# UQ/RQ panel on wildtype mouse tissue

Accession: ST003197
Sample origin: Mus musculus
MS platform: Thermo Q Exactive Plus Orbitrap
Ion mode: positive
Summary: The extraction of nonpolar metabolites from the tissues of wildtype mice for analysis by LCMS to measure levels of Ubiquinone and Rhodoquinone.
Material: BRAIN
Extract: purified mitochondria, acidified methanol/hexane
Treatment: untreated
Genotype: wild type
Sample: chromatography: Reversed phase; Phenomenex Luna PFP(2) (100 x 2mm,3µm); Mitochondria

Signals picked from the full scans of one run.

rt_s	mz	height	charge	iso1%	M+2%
287	983.753	4.8e4	-	-	-
287	954.792	4.5e4	-	-	-
287	871.681	3.9e4	-	-	-
288	612.503	1.5e5	-	-	-
288	666.635	6.9e4	-	-	-
288	692.644	5.0e4	1	39	-
288	660.493	4.6e4	-	-	-
288	785.669	4.1e4	-	-	-
288	792.551	1.1e5	-	-	-
288	838.719	1.0e5	1	35	-
288	824.683	9.9e4	-	-	-
288	820.676	9.6e4	-	-	-
288	625.478	9.1e4	-	-	-
288	901.745	9.0e4	-	-	-
288	788.628	8.8e4	1	61	-
288	892.744	8.7e4	-	-	-
288	790.694	8.4e4	1	57	-
288	946.756	6.4e4	-	-	-
288	846.663	5.9e4	-	-	-
288	915.728	5.4e4	1	82	-
288	670.618	4.3e4	-	-	-
288	689.526	4.0e4	-	-	-
288	635.466	3.9e4	-	-	-
289	810.581	1.6e5	1	55	-
289	864.681	1.5e5	-	-	-
289	642.590	1.4e5	1	53	16
289	826.700	1.4e5	1	56	-
289	748.691	7.8e4	1	58	-
289	769.550	6.6e4	-	-	-
289	684.581	5.6e4	-	-	-
289	758.571	4.4e4	-	-	-
290	833.615	1.1e5	-	-	-
290	615.578	8.0e4	-	-	-
290	878.709	7.5e4	-	-	-
290	889.670	6.4e4	1	63	-
290	664.615	6.2e4	1	59	-
290	631.561	5.6e4	-	-	-
290	755.565	5.0e4	-	-	-
290	911.756	4.5e4	-	-	-
290	805.566	4.4e4	-	-	-
290	964.729	4.2e4	-	-	-
290	688.510	3.9e4	-	-	-
290	603.594	1.6e5	-	-	-
290	678.479	1.2e5	-	-	-
290	677.469	1.0e5	-	-	-
290	694.498	8.8e4	-	-	-
290	936.780	7.7e4	-	-	-
290	910.770	6.1e4	-	-	-
290	748.545	5.8e4	-	-	-
290	604.615	5.3e4	-	-	-
290	722.661	5.3e4	1	54	-
290	902.736	5.0e4	-	-	-
290	621.433	4.5e4	-	-	-
290	705.513	4.4e4	-	-	-
290	943.734	4.4e4	1	81	-
290	967.780	4.0e4	-	-	-
290	938.784	3.9e4	-	-	-
290	605.546	3.8e4	-	-	-
291	962.799	6.5e4	-	-	-
291	698.606	6.0e4	-	-	-
291	624.607	5.9e4	-	-	-
291	942.751	4.3e4	-	-	-
291	627.489	1.7e5	-	-	-
291	628.499	1.1e5	1	32	-
291	801.651	8.5e4	-	-	-
291	640.585	4.7e4	-	-	-
291	886.717	4.6e4	-	-	-
292	856.728	6.5e4	1	75	-
292	644.497	6.0e4	-	-	-
292	703.547	5.9e4	-	-	-
292	653.507	4.9e4	-	-	-
293	613.617	1.4e5	-	-	-
293	704.643	1.3e5	1	54	-
293	863.650	1.1e5	-	-	-
293	842.690	1.0e5	1	67	53
293	738.649	1.0e5	-	-	-
293	836.548	1.0e5	-	-	-
293	795.597	8.4e4	-	-	-
293	672.631	7.2e4	1	58	22
293	743.573	7.0e4	-	-	-
293	744.577	6.3e4	1	39	-
293	895.729	5.4e4	-	-	-
293	633.645	5.4e4	-	-	-
293	739.638	5.3e4	-	-	-
293	717.552	5.3e4	-	-	-
293	896.746	5.2e4	-	-	-
293	639.650	5.0e4	-	-	-
293	938.760	3.9e4	-	-	-
293	778.715	3.8e4	-	-	-
293	764.648	1.8e5	1	52	27
293	790.665	1.7e5	1	52	-
293	712.614	6.4e4	1	65	-
293	743.592	5.5e4	-	-	-
293	621.445	5.0e4	-	-	-
293	948.783	4.8e4	-	-	-
293	692.660	4.7e4	-	-	-
293	663.276	4.5e4	1	44	-
293	895.741	4.2e4	-	-	-
293	838.564	4.0e4	-	-	-
293	730.663	3.7e4	-	-	-
293	680.386	3.7e4	-	-	-
294	663.367	1.0e5	-	-	-
294	922.776	5.4e4	-	-	-
294	664.645	5.2e4	1	50	-
294	847.629	4.2e4	-	-	-
294	855.732	3.8e4	-	-	-
294	698.598	5.5e4	1	56	-
294	804.704	3.9e4	-	-	-
294	907.709	3.7e4	-	-	-
295	866.637	8.3e4	-	-	-
295	865.637	7.7e4	-	-	-
295	861.693	5.0e4	-	-	-
295	902.733	4.8e4	-	-	-
296	959.752	1.5e5	1	67	-
296	933.738	1.0e5	-	-	-
296	928.775	9.7e4	1	66	-
296	985.770	9.1e4	1	63	-
296	820.563	3.7e4	-	-	-
296	954.799	1.5e5	1	65	31
296	819.577	9.5e4	-	-	-
296	980.816	7.2e4	1	75	-
296	629.602	4.2e4	-	-	-
297	660.616	1.7e5	1	46	17
297	798.554	3.7e4	-	-	-
298	998.289	1.8e5	1	79	-
298	686.641	6.4e4	-	-	-
298	653.638	4.8e4	-	-	-
298	656.605	4.4e4	-	-	-
298	894.739	4.3e4	-	-	-
298	636.633	7.5e4	-	-	-
298	897.731	5.1e4	-	-	-
298	764.697	4.5e4	-	-	-
298	921.757	4.5e4	-	-	-
299	895.687	1.0e5	-	-	-
299	644.209	7.8e4	1	44	-
299	814.687	7.5e4	-	-	-
299	666.640	6.1e4	1	47	-
299	926.742	5.2e4	-	-	-
299	925.714	5.0e4	-	-	-
299	736.685	4.4e4	-	-	-
299	642.508	4.2e4	-	-	-
299	871.742	4.0e4	-	-	-
299	872.753	3.7e4	-	-	-
299	938.803	1.5e5	1	60	-
299	852.689	9.4e4	-	-	-
299	964.829	8.2e4	-	-	-
299	726.631	6.5e4	-	-	-
299	718.670	4.5e4	1	68	56
299	793.546	4.4e4	-	-	-
299	899.727	4.4e4	-	-	-
299	844.731	4.2e4	-	-	-
300	849.673	1.2e5	-	-	-
300	943.758	1.1e5	1	74	40
300	750.406	1.1e5	1	45	43
300	969.773	6.9e4	1	77	-
300	731.586	4.7e4	-	-	-
300	862.727	4.2e4	-	-	-
300	778.703	4.2e4	1	52	-
301	647.460	6.7e4	-	-	-
301	757.594	5.0e4	-	-	-
301	758.583	4.9e4	-	-	-
301	605.537	4.7e4	-	-	-
301	977.719	4.4e4	2	92	-
301	708.666	4.3e4	1	41	-
301	648.454	4.1e4	-	-	-
301	885.720	4.1e4	-	-	-
301	814.524	5.8e4	1	51	-
301	965.835	5.6e4	-	-	-
301	825.677	5.4e4	-	-	-
301	955.739	5.1e4	-	-	-
301	774.567	4.2e4	-	-	-
301	688.520	4.1e4	-	-	-
301	775.563	3.7e4	-	-	-
302	795.628	5.0e4	-	-	-
302	692.657	5.0e4	-	-	-
302	678.643	4.4e4	1	52	-
302	687.602	4.4e4	-	-	-
302	686.394	7.5e4	-	-	-
302	686.585	6.4e4	-	-	-
302	693.681	5.8e4	-	-	-
302	764.719	5.2e4	-	-	-
302	843.692	5.1e4	-	-	-
302	793.561	4.1e4	-	-	-
302	950.807	4.0e4	-	-	-
302	648.405	3.9e4	-	-	-
302	770.543	3.8e4	-	-	-
302	956.220	3.7e4	-	-	-
303	638.663	1.6e5	1	44	-
303	727.575	1.2e5	-	-	-
303	652.638	1.1e5	-	-	-
303	642.605	8.7e4	1	43	-
303	742.513	5.7e4	-	-	-
303	753.542	5.7e4	-	-	-
303	741.521	5.7e4	-	-	-
303	820.724	5.5e4	1	53	-
303	778.554	5.5e4	-	-	-
303	814.513	5.2e4	-	-	-
303	751.543	4.9e4	-	-	-
303	740.520	4.9e4	-	-	-
303	817.649	4.6e4	-	-	-
303	913.759	4.5e4	-	-	-
303	869.717	4.4e4	-	-	-
303	827.695	4.4e4	-	-	-
303	773.615	4.3e4	-	-	-
303	871.727	3.9e4	1	80	-
304	772.623	1.5e5	-	-	-
304	745.593	1.5e5	-	-	-
304	674.633	9.5e4	1	57	-
304	755.558	3.8e4	-	-	-
304	613.618	1.6e5	-	-	-
304	784.665	1.1e5	-	-	-
304	883.701	1.0e5	-	-	-
304	798.627	9.7e4	-	-	-
304	785.686	7.4e4	-	-	-
304	789.624	7.3e4	-	-	-
304	962.799	6.9e4	1	66	-
304	927.738	6.5e4	-	-	-
304	842.680	5.5e4	-	-	-
304	858.682	4.5e4	-	-	-
305	904.764	1.3e5	1	51	-
305	878.746	1.1e5	-	-	-
305	909.717	1.0e5	1	90	-
305	833.579	9.1e4	-	-	-
305	815.656	7.9e4	1	75	-
305	935.723	7.3e4	-	-	-
305	841.667	6.8e4	-	-	-
305	879.761	6.7e4	-	-	-
305	922.771	6.4e4	-	-	-
305	937.784	6.4e4	-	-	-
305	902.697	5.8e4	-	-	-
305	838.720	5.5e4	-	-	-
305	942.758	5.1e4	-	-	-
305	923.786	4.6e4	-	-	-
305	732.675	4.0e4	1	55	-
305	968.764	3.9e4	-	-	-
305	930.776	8.5e4	1	69	-
305	857.697	5.2e4	-	-	-
305	856.710	3.7e4	-	-	-
306	644.602	7.3e4	1	49	-
306	891.683	5.6e4	1	76	-
307	987.787	3.7e4	1	97	37
307	770.667	5.8e4	-	-	-
307	815.681	5.6e4	-	-	-
308	860.681	5.4e4	1	84	-
308	775.592	4.8e4	-	-	-
308	866.653	4.3e4	-	-	-
309	818.572	6.4e4	-	-	-
309	897.746	5.4e4	-	-	-
309	865.672	4.4e4	-	-	-
309	606.621	1.3e5	1	43	-
309	698.561	7.8e4	-	-	-
310	828.695	1.4e5	-	-	-
310	884.716	8.5e4	-	-	-
310	682.487	6.0e4	-	-	-
310	901.728	5.8e4	-	-	-
310	867.677	1.2e5	1	65	-
310	836.524	8.9e4	-	-	-
310	858.672	5.7e4	1	74	-
310	689.643	3.8e4	-	-	-
311	929.743	6.5e4	-	-	-
311	916.713	6.1e4	-	-	-
311	838.678	5.6e4	-	-	-
311	688.642	5.1e4	-	-	-
311	645.642	4.4e4	-	-	-
311	669.536	4.3e4	-	-	-
311	830.716	4.2e4	1	47	-
311	869.709	4.0e4	-	-	-
312	662.647	1.5e5	1	46	-
312	644.627	9.4e4	-	-	-
312	888.778	6.4e4	-	-	-
312	744.582	6.2e4	-	-	-
312	841.699	4.5e4	-	-	-
312	842.702	4.1e4	-	-	-
312	866.639	3.9e4	-	-	-
312	862.770	5.4e4	1	34	-
312	919.724	4.7e4	-	-	-
312	910.753	4.4e4	-	-	-
313	902.742	9.0e4	1	54	-
313	893.713	7.9e4	1	68	-
313	853.729	5.8e4	1	73	-
313	798.682	5.5e4	-	-	-
313	914.773	5.4e4	1	73	-
313	876.724	4.8e4	1	67	-
314	791.541	4.4e4	-	-	-
314	833.590	4.2e4	-	-	-
314	874.773	4.1e4	-	-	-
314	669.417	3.7e4	-	-	-
314	928.745	7.7e4	-	-	-
314	799.696	4.4e4	-	-	-
314	659.613	4.2e4	-	-	-
314	616.465	4.0e4	-	-	-
315	941.742	7.1e4	-	-	-
315	658.612	6.0e4	-	-	-
315	966.754	7.5e4	-	-	-
316	801.675	4.8e4	-	-	-
316	992.760	3.8e4	-	-	-
317	937.747	1.3e5	1	74	-
317	814.528	7.5e4	1	45	-
317	778.573	7.2e4	-	-	-
317	840.547	6.4e4	-	-	-
317	833.578	5.9e4	-	-	-
317	837.530	5.6e4	-	-	-
317	927.721	5.5e4	-	-	-
317	926.769	5.1e4	-	-	-
317	793.547	4.8e4	-	-	-
317	755.561	4.3e4	-	-	-
317	970.759	4.2e4	-	-	-
317	932.796	1.7e5	-	-	-
317	794.692	1.2e5	1	62	-
317	617.587	1.0e5	-	-	-
317	631.534	8.2e4	-	-	-
317	799.654	7.4e4	-	-	-
317	871.743	5.6e4	-	-	-
317	953.729	3.9e4	1	62	98
318	933.810	9.4e4	1	77	-
318	620.630	9.0e4	1	41	-
318	924.771	4.2e4	-	-	-
318	899.754	4.2e4	-	-	-
318	843.672	1.1e5	1	58	-
318	768.675	9.0e4	1	60	-
318	666.698	7.9e4	-	-	-
318	680.658	5.8e4	-	-	-
318	773.633	5.5e4	-	-	-
318	721.594	4.0e4	-	-	-
319	880.766	1.7e5	1	71	-
319	817.655	1.6e5	-	-	-
319	885.721	1.2e5	1	71	-
319	791.655	8.3e4	-	-	-
319	901.729	4.6e4	-	-	-
319	832.694	4.5e4	-	-	-
319	872.747	4.3e4	1	64	60
319	604.616	4.0e4	-	-	-
320	926.755	5.2e4	-	-	-
320	605.536	4.2e4	-	-	-
320	758.570	3.7e4	-	-	-
320	634.633	4.5e4	1	30	-
320	946.754	4.0e4	-	-	-
320	678.677	3.8e4	1	43	-
321	639.662	1.5e5	1	21	-
321	676.663	8.7e4	1	53	-
321	944.743	7.3e4	1	66	-
322	658.643	5.9e4	1	44	-
324	815.683	4.5e4	-	-	-
325	840.696	4.7e4	-	-	-
325	838.668	1.3e5	1	81	-
325	840.689	5.0e4	-	-	-
325	774.573	3.8e4	-	-	-
326	794.611	1.0e5	1	55	-
326	865.673	8.4e4	-	-	-
326	726.595	8.2e4	1	49	-
326	672.628	7.2e4	1	52	19
326	916.802	7.1e4	-	-	-
326	866.691	6.1e4	-	-	-
326	944.764	4.7e4	-	-	-
326	942.780	4.2e4	1	61	-
326	647.422	1.5e5	1	44	21
326	886.751	1.3e5	1	72	-
326	890.786	1.2e5	-	-	-
326	843.710	1.1e5	1	62	27
326	891.705	1.0e5	1	68	43
326	912.763	9.4e4	-	-	-
326	860.741	9.1e4	1	57	-
326	888.772	7.6e4	-	-	-
326	921.744	6.4e4	1	80	-
326	812.694	6.0e4	-	-	-
326	679.459	4.8e4	-	-	-
326	958.791	4.1e4	-	-	-
326	695.441	4.1e4	-	-	-
326	915.780	3.9e4	-	-	-
327	869.723	1.9e5	1	60	28
327	895.736	1.9e5	1	75	42
327	623.380	5.7e4	1	46	-
327	935.713	5.1e4	1	71	-
327	817.702	4.1e4	-	-	-
328	608.637	1.8e5	1	43	-
328	909.707	1.1e5	1	63	-
328	829.711	7.9e4	-	-	-
328	904.762	1.8e5	1	56	-
328	930.776	1.1e5	1	61	-
328	878.753	1.0e5	1	57	-
328	855.747	9.7e4	1	65	30
328	913.755	8.9e4	-	-	-
328	864.783	7.5e4	-	-	-
328	914.769	7.5e4	-	-	-
328	940.793	4.8e4	-	-	-
329	832.591	6.8e4	-	-	-
329	744.673	6.6e4	1	58	-
329	883.695	6.4e4	-	-	-
329	790.531	5.6e4	-	-	-
330	952.790	5.7e4	1	66	-
330	737.553	5.4e4	-	-	-
330	817.456	4.9e4	-	-	-
330	835.581	4.0e4	-	-	-
330	934.817	8.4e4	-	-	-
330	882.781	5.6e4	-	-	-
330	899.768	4.7e4	-	-	-
330	957.746	4.0e4	-	-	-
331	797.587	1.7e5	-	-	-
331	876.796	8.1e4	1	58	-
331	994.790	7.3e4	1	79	-
